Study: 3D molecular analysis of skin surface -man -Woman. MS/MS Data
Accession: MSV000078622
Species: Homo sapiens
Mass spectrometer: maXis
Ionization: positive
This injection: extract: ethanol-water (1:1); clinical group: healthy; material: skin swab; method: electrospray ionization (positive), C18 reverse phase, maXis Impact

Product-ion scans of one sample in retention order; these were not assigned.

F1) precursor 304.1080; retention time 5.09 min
strong (>30%): 260.9857 262.2249 264.9778 268.2598 286.2706
medium (5-30%): 91.9720

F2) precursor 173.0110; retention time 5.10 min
strong (>30%): 76.8834 131.0002 132.0072 146.0915 171.1144 171.1326
medium (5-30%): 114.9601

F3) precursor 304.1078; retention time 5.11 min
strong (>30%): 79.1136 122.0917 135.0027 140.0151 142.0642 151.0103 166.9780 207.0963 237.9886 256.2664 268.2631 270.2714 287.1168 302.2011

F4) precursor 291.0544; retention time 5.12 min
strong (>30%): 144.1019 160.1348 273.2149 288.2847
medium (5-30%): 77.1016 83.1137 90.9253 175.0547 185.1301 226.2647 245.2393 256.0517 270.2812 289.2858

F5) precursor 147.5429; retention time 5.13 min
strong (>30%): 105.0585 111.1053 112.1187 118.0316 120.1076 121.0888 123.9679 129.1152 129.9523 130.0086 131.9769 132.0729 133.9688 142.1257

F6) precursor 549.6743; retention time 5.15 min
strong (>30%): 117.0714 134.9379 184.9487 290.9840 329.2931 408.1655 455.9750 462.9881 510.0006 518.4785 526.4920 526.9870 530.5106 542.9728

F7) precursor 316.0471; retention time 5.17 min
strong (>30%): 149.1308 206.9017 207.9536 227.2057 245.2238 254.2463 263.2347 285.1846 288.9306 314.2193
medium (5-30%): 282.2214

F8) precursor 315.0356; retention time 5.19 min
strong (>30%): 115.0435 118.9936 129.9588 135.0051 135.1092 209.1148 234.0267 241.9812 265.2697 268.0092 297.2813 299.2542 313.2114
medium (5-30%): 257.0912

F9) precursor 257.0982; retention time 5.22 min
strong (>30%): 170.0178 187.1721 223.1059 257.0989
medium (5-30%): 114.8685 121.1035 168.8495

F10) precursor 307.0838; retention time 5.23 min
strong (>30%): 98.9848 150.9566 156.9891 219.9798 266.8311 271.1721 305.1540 305.2361
medium (5-30%): 215.9703 236.7685

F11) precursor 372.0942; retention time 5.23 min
strong (>30%): 147.1035 223.0166 250.7362 253.2112 253.2350 254.2240 254.2463 292.2076 310.3088 312.1942 331.1304 366.1490 369.2591 369.2897

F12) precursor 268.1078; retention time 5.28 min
strong (>30%): 132.0685 134.9959 161.0368 181.0080 207.1418 221.0448 225.1766 250.2513 257.0083
medium (5-30%): 112.9612

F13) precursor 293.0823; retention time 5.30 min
strong (>30%): 112.0766 160.1350 273.2254 291.1981
medium (5-30%): 83.0847 92.9518 162.1447 165.0362 177.0087 219.1727 226.9478 235.1299 243.0658 291.2354

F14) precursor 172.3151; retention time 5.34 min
strong (>30%): 123.0633 137.1313

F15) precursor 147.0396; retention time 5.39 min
strong (>30%): 111.1043 114.0913 117.9971 120.1109 121.9691 124.1143 129.1166 132.0735 133.0744 138.1237 142.1236
medium (5-30%): 106.0502 132.9642 145.0376

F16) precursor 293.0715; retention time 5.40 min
strong (>30%): 160.1345
medium (5-30%): 140.1064 161.1372 162.1422 177.1013 255.0910 263.2508 273.2218

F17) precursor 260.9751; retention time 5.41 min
strong (>30%): 112.9040 127.1455 131.0116 135.0119 183.9164 201.9338 204.8885 238.0992 244.9870 252.1151 259.0795 259.1212 259.1660

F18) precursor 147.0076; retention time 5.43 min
strong (>30%): 103.9599 105.9546 111.1053 120.1175 121.9729 123.9679 124.1142 128.1077 129.1199 131.9632 132.0648 133.9641
medium (5-30%): 98.0977 130.0067

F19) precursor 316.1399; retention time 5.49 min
strong (>30%): 100.8826 123.1163 153.9690 155.0847 183.8893 220.2375 268.9872 269.1863

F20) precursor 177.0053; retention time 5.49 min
strong (>30%): 115.9823 129.1188 131.0002 138.1214 139.1194 158.1195 159.9551 160.1187 163.0963

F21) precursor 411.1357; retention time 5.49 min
strong (>30%): 200.1589 208.2033 225.1495 262.9538 267.2568 284.9056 292.2550 319.0209 333.3357 349.3576 370.9353 375.0599 376.3251 382.9907

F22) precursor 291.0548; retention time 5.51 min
strong (>30%): 140.0269 140.1081 142.1283 160.1351 161.1352 179.0734 235.0505 243.0254 253.1969 271.1096 272.2085 273.2173 274.2084 289.1405

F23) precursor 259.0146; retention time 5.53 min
strong (>30%): 94.9831 103.0792 131.0026 171.1120 198.0950 213.0091 228.8616 257.1020 257.1884 257.2507

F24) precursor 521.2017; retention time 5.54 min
strong (>30%): 135.0074 201.9425 250.9285 299.0545 315.0113 319.9069 329.2356 442.9933 498.4878 499.2034 518.3250
medium (5-30%): 382.9287 461.1875 477.2056

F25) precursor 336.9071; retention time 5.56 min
strong (>30%): 134.9982 215.0733 244.9964 268.0742 303.6908 317.1684 335.1442 335.1806 335.2389
medium (5-30%): 131.8615

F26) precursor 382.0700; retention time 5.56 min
strong (>30%): 135.0051 274.9539 315.0136 319.8890 322.2628 338.9329 361.1700
medium (5-30%): 235.0842 262.2542 268.2926 281.3496 281.7303
weak (<5%): 368.6992

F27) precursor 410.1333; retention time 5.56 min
strong (>30%): 135.0051 204.9541 214.9391 308.2929 321.9032 324.1745 341.2854 348.3251 351.9969 354.0085 376.3177 376.4566 408.1936 408.3304

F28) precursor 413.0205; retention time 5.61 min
strong (>30%): 279.2772 314.2935 342.2347 345.9706 355.2115 368.3687 369.9441 388.8514 410.2912 410.3665 411.1099 411.2310 411.3440 411.3745

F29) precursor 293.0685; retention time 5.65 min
strong (>30%): 102.0956 118.9567 160.1359 274.2253
medium (5-30%): 85.0646 161.1379 166.0632 199.8524 207.0766 211.9417 219.9337 236.8115 236.9554 237.7403

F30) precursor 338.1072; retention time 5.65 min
strong (>30%): 214.9684 230.9045 233.2024 263.2640 279.0346 293.0623 301.2025 321.2004 338.1108
medium (5-30%): 173.1263 270.9855

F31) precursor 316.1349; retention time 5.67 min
strong (>30%): 135.0048 158.9651 191.9643 219.8775 223.2188 229.9196 230.8953 255.1992 255.8863 257.0720 261.9481 296.2952 297.2984 314.3027

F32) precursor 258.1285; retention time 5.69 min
strong (>30%): 84.0745 103.0812 130.0908 133.0847 144.8962 155.0799 159.8344 168.1446 199.0233 222.7493 237.2281 240.2772 243.0783 256.1602

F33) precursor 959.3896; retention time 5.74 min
strong (>30%): 325.9330 336.3807 431.8599 518.9599 638.8298 661.9418 819.8021 844.3598 859.3513 865.7044 883.8272 891.3333 939.1573 941.6901

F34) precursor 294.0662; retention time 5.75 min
strong (>30%): 160.1371
medium (5-30%): 140.1166 142.1214 160.9662 161.1431 203.0159 204.0038 234.1303 235.1668 247.2164 250.9256 254.1546 258.1135 292.2317

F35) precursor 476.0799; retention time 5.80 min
strong (>30%): 135.0052 229.1479 241.1740 270.9789 288.2142 295.1852 332.2761 344.1409 377.9953 405.4925 413.2596 443.7814 459.9876 473.1931

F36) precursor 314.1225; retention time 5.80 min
strong (>30%): 130.9981 157.8981 193.1297 196.9708 204.8916 207.0365 227.0440 253.9927 254.9451 279.0413 295.2194 296.2958 302.6757 312.2015

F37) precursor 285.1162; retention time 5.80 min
strong (>30%): 122.1138 185.0464 226.1183 234.0816 236.9922 239.1509 247.2477 259.9037 265.2536 283.1217 283.1887 283.2657

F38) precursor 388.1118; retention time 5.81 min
strong (>30%): 160.1191 165.0161 174.9946 243.0942 269.2487 279.1246 287.0365 296.9421 305.9671 339.7803 345.1017 347.4014 356.8643 383.0305

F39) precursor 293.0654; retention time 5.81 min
strong (>30%): 160.1356
medium (5-30%): 102.0977 103.0996 112.1139 117.8870 122.1337 140.1143 142.1249 192.1604 210.9060 220.0874 273.2199 274.2189 277.2128

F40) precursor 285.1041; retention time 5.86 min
strong (>30%): 177.1651 180.9037 194.0047 201.1149 221.0331 250.9035 265.2731 267.2410 283.2658 283.3194
medium (5-30%): 100.9667

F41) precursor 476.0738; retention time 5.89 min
strong (>30%): 188.0282 242.0868 260.8866 275.1127 277.1399 289.1138 300.9472 333.1620 358.1549 387.9420 413.3651 415.1879 417.9987 473.3709

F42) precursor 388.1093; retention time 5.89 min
strong (>30%): 159.8346 227.0621 229.0848 269.2526 270.2491 271.1626 293.9251 303.9375 321.3041 332.9950 345.9266 348.3887 366.9612 372.0144

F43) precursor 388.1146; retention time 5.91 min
strong (>30%): 149.0227 205.1512 215.9064 269.2477 270.2490 319.7686 330.2445 339.3404 385.2267
medium (5-30%): 173.8015 185.0765 269.2001 378.3286

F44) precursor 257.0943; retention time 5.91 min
strong (>30%): 131.8767 143.9542 165.1670 167.9227 173.1567 211.1261 214.9833 237.2285 255.1933 255.2251 257.0948
medium (5-30%): 239.1481

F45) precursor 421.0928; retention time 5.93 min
strong (>30%): 97.0267 288.9142 295.2026 300.0297 313.2047 349.1544 350.2374 356.9320 361.0004 375.2227 377.3517 397.2359 418.9474 419.2325

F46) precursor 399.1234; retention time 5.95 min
strong (>30%): 296.2964
medium (5-30%): 133.0723 167.0393 215.0883 237.7590 239.0342 271.1565 281.2603 297.2959 325.2330 337.1078 346.0823 352.9765 397.3233

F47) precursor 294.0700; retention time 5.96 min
strong (>30%): 160.1347
medium (5-30%): 142.1310 155.1719 160.1569 161.1380 190.7973 207.1656 209.1122 251.0583 274.2091 279.2311

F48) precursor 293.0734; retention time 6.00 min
strong (>30%): 160.1357
medium (5-30%): 83.0523 140.1097 143.9398 158.9654 160.0310 161.1357 179.0537 210.9263 234.1153 273.2115

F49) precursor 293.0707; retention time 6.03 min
strong (>30%): 98.1020 106.9623 160.1352 175.7879 252.9724 256.8842 273.2197 274.2223 279.2843 291.2332
medium (5-30%): 142.0408 288.2922

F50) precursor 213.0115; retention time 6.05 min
strong (>30%): 112.9973 125.9896 129.9344 146.9735 152.9512 153.1039 167.0187 174.9918 183.0972 198.1066

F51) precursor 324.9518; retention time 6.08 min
strong (>30%): 155.0853 187.1672 233.9177 241.1436 243.8895 251.1437 267.2686 276.9283 285.2758 288.1844 291.2635 322.2470
medium (5-30%): 83.0596

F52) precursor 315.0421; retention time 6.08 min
strong (>30%): 169.1061 193.0196 206.9367 209.0117 237.0877 257.1014 257.1844 279.2447 295.7914 297.2547 313.1488 313.2392
medium (5-30%): 310.7586

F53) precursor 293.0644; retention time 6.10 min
strong (>30%): 160.1352
medium (5-30%): 100.0929 102.0898 140.1087 142.1239 156.8872 160.9917 161.1357 233.1481 235.0481 235.1763 273.2200 274.2181

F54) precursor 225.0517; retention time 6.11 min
strong (>30%): 95.0881 107.0920 142.9769 153.8930 163.9417 174.9894 182.0030 185.1930 186.9584 192.1026 200.8556 207.0225 207.1399 223.1242

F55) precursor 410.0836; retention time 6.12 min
strong (>30%): 114.0957 132.1075 149.1310 190.8825 193.0940 281.0497 323.2405 341.2382 349.0726 351.2437 377.9956 388.2989 392.8493 406.9649

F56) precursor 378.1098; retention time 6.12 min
strong (>30%): 100.8529 133.0883 221.9128 239.9334 285.0003 302.0462 316.9669 317.1405 338.1279 376.3337

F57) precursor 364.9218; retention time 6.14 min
strong (>30%): 105.0751 138.9790 149.0266 158.9658 182.1023 299.1514 300.9819 320.9441 321.1259 323.1440 323.9316 349.1285 363.1628 363.2841

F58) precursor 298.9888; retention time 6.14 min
strong (>30%): 132.1053 152.1525 281.0498
medium (5-30%): 188.8588 281.9146

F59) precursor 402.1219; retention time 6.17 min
strong (>30%): 270.2523 283.2605 283.8356 284.2719 285.2691 332.9514 342.8797 383.6656 400.3260
medium (5-30%): 172.2229 233.0841 297.3091 361.0267 374.7871

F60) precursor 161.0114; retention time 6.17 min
strong (>30%): 122.0611 128.9517 138.1169 144.9658 146.0822 147.0821 148.1048 159.1108

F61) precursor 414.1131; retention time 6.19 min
strong (>30%): 198.1822 230.9501 279.8499 281.2499 281.8978 295.2647 296.2910 345.1794 371.1547 371.1782 412.3098
medium (5-30%): 251.7903 372.1642 412.3422

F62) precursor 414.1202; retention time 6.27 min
strong (>30%): 132.1076 269.0107 272.0713 281.2400 295.2591 296.2674 307.1589 310.3305 332.1531 347.0677 368.9655 371.1630 411.3463 412.3705

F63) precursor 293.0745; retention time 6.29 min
strong (>30%): 142.1238 160.1367 161.1394
medium (5-30%): 92.0352 112.1127 133.0677 143.0006 165.9506 204.8947 259.8656 272.8892 273.3003 277.2351 291.2394

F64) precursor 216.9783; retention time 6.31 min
strong (>30%): 143.0125 149.1285 171.1069 174.1137 181.9276 216.9807
medium (5-30%): 124.0191

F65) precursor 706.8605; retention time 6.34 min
strong (>30%): 365.1338
medium (5-30%): 177.1147 232.1217 312.9790 314.0149 359.0326 365.8142 366.1433 367.1431 373.1242 374.9023 376.8701 544.6953 634.9773

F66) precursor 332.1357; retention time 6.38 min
strong (>30%): 91.0583 180.9251 209.7889 239.1171 241.2854 258.1582 266.9646 267.1564 273.2179 288.0453 290.1534 315.9330
medium (5-30%): 180.9947

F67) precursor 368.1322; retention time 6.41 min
strong (>30%): 133.9045 190.8824 252.8713 273.9256 280.9294 312.0047 327.1987 329.2287 334.9005 351.3442 361.9385 365.2171 365.9667 366.1353

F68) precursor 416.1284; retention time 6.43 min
strong (>30%): 95.0899 156.9867 197.1384 269.7715 270.9725 297.2769 298.3015 307.1935 322.9935 323.0400 397.3427 413.2436 413.2719 414.3533

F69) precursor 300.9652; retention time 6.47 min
strong (>30%): 95.0898 124.1453 154.8173 192.1932 215.0500 231.7610 241.0008 241.9998 247.0786 257.0018 258.2531 261.1049 275.2477
medium (5-30%): 258.1100

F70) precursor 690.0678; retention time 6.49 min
strong (>30%): 283.2622 293.7133 301.1471 339.1528 366.1567 375.7234 388.4238 483.0096 487.2482 592.9988 595.4341 621.3209 641.0445 654.3444

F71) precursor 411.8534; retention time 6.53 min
strong (>30%): 182.9007 259.0352 301.1406 307.1413 310.2041 328.9256 342.3824 344.3516 369.1756 371.1536 375.8319 383.7280 388.0792 409.3771

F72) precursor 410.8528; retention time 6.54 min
strong (>30%): 124.0367 198.2435 224.0670 267.9603 285.0234 310.0496 323.2254 328.9360 343.9562 345.7190 369.2516 387.2050 393.3104 409.2519

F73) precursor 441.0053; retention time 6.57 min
strong (>30%): 237.1945 275.1455 288.9241 337.2865 367.1973 374.9256 379.0407 383.9344 399.3286 419.2811 420.3576 438.7773 439.1539 439.2590

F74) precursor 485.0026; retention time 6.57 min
strong (>30%): 154.0977 162.1601 214.1115 233.9476 264.9523 315.0920 334.8312 348.0172 366.1684 427.1622 443.0564 445.8843 482.3934 483.2684

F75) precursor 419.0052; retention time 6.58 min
strong (>30%): 269.9415 283.2646 370.9939 416.3716 417.3818 419.0041
medium (5-30%): 120.9970 233.9355 271.1592 297.2781 315.1729 336.9065 347.1712 416.7381

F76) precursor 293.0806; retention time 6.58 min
strong (>30%): 160.1358 273.2194
medium (5-30%): 102.9278 131.0482 137.1409 142.1260 143.1314 146.9348 156.0779 161.1354 207.1024 236.9310 249.8706 291.1461

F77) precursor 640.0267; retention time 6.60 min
strong (>30%): 128.9542 226.9545 270.9762 283.2629 288.1573 304.2918 350.9345 453.8967 469.8967 561.5786 581.1577 632.5189 637.2877 638.4236

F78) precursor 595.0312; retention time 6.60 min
strong (>30%): 188.1076 193.1218 246.1135 275.2352 286.9424 342.6959 390.9351 485.8798 496.4073 516.2985 551.8120 576.9244 591.3344 593.3299

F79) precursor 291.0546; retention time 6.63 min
strong (>30%): 160.1346
medium (5-30%): 109.0761 133.9738 144.1548 146.1160 168.1756 202.0758 216.0556 219.0466 250.1070 250.9196 273.2255 275.2152 289.2087

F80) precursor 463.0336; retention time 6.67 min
strong (>30%): 123.9416 156.0755 183.0999 199.0909 263.1222 285.1784 375.9516 376.2835 377.1864 378.2936 391.2062 392.9913 451.2840 460.2783

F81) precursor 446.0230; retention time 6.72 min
strong (>30%): 139.1455 243.1562 248.8934 310.2918 332.9587 420.9661 436.2675 440.4008 443.2955 443.3458 443.3939 443.7943
medium (5-30%): 441.1654 444.3856

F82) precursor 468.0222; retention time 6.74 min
strong (>30%): 135.0007 206.9450 249.1886 273.1851 283.0483 328.2294 331.9970 386.0432 390.9228 405.9216 421.1375 449.8012 465.1627 466.3180

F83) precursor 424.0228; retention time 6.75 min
strong (>30%): 155.1049 177.1069 199.0291 207.9109 257.2319 316.0038 340.9110 359.2517 363.0071 364.9092 378.8163 379.8628 381.1361 422.1346

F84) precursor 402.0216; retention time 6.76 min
strong (>30%): 211.8434 212.9106 236.9403 253.0613 264.9681 265.0335 270.1346 334.2963 339.9857 343.2188 353.9192 376.4649 384.3052 399.3090

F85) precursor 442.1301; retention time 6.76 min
strong (>30%): 292.9161 309.2826 310.2796 316.1808 318.8936 324.3004 370.1628 371.1590 381.1788 381.2993 387.1193 404.2754 439.2613 439.3531

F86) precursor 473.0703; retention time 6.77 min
strong (>30%): 229.0276 270.9773 305.9496 322.9150 349.8501 365.9097 402.9880 410.9652 411.1710 413.2680 470.3708 470.4139 471.2949 471.3424

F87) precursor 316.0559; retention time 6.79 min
strong (>30%): 149.0557 169.8157 171.0081 247.0164 257.1458 276.9544 314.2129

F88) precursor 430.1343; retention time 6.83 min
strong (>30%): 311.2949
medium (5-30%): 224.0970 226.9543 242.9389 272.8036 295.7669 307.9858 312.2892 345.7748 387.8948 403.9992 427.7507 428.3413 428.3703

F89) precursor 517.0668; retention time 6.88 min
strong (>30%): 134.9892 156.9470 177.1124 201.0756 239.8441 274.0148 276.9247 301.2824 381.8943 432.9405 437.2910 449.9619 485.7743 515.3535

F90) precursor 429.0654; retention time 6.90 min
strong (>30%): 120.9249 142.9530 189.7842 209.0545 226.9539 268.1756 290.2179 298.2397 309.2689 311.2980 314.0575 385.1823 386.1761 389.2953

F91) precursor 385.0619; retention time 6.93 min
strong (>30%): 104.8790 202.9819 206.9278 218.1284 267.2736 314.3397 318.9042 325.1861 343.1266 344.1263 347.7463 383.1834
medium (5-30%): 343.7351 383.3888
